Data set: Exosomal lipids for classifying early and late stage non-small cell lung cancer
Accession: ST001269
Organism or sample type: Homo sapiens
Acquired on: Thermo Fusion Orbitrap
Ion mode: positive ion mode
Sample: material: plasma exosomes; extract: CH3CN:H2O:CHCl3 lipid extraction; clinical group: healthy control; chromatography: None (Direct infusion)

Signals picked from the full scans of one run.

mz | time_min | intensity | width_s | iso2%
656.458 | 3.20 | 2.6e5 | 86 | -
564.499 | 3.20 | 2.4e5 | 86 | -
430.265 | 3.20 | 2.4e5 | 92 | -
562.343 | 3.20 | 2.4e5 | 97 | -
606.370 | 3.20 | 2.3e5 | 86 | -
736.543 | 3.20 | 2.3e5 | 97 | -
744.510 | 3.20 | 2.3e5 | 92 | -
569.454 | 3.20 | 2.1e5 | 102 | -
612.432 | 3.20 | 2.1e5 | 86 | -
788.537 | 3.20 | 2.0e5 | 86 | -
459.280 | 3.20 | 1.7e5 | 75 | -
584.356 | 3.20 | 1.7e5 | 92 | -
384.223 | 3.20 | 1.6e5 | 102 | -
538.431 | 3.20 | 1.6e5 | 81 | -
496.304 | 3.20 | 1.6e5 | 97 | -
696.438 | 3.20 | 1.5e5 | 118 | -
530.354 | 3.20 | 1.5e5 | 97 | -
540.330 | 3.20 | 1.5e5 | 102 | -
568.406 | 3.20 | 1.5e5 | 86 | -
665.461 | 3.20 | 1.4e5 | 102 | -
217.084 | 3.20 | 1.4e5 | 97 | -
602.375 | 3.20 | 1.4e5 | 92 | -
832.563 | 3.20 | 1.3e5 | 92 | -
626.484 | 3.20 | 1.3e5 | 86 | -
578.338 | 3.20 | 1.3e5 | 81 | -
299.162 | 3.20 | 1.3e5 | 124 | -
300.290 | 3.20 | 1.3e5 | 113 | -
606.546 | 3.20 | 1.3e5 | 81 | -
696.526 | 3.20 | 1.3e5 | 81 | -
780.553 | 3.20 | 1.2e5 | 113 | -
514.322 | 3.20 | 1.2e5 | 92 | -
666.391 | 3.20 | 1.2e5 | 97 | -
622.365 | 3.20 | 1.2e5 | 92 | -
618.406 | 3.20 | 1.1e5 | 97 | -
586.380 | 3.20 | 1.1e5 | 102 | -
629.583 | 3.20 | 1.1e5 | 75 | -
505.425 | 3.20 | 1.1e5 | 81 | -
534.312 | 3.20 | 1.1e5 | 97 | -
580.494 | 3.20 | 1.1e5 | 92 | -
367.196 | 3.20 | 1.0e5 | 81 | -
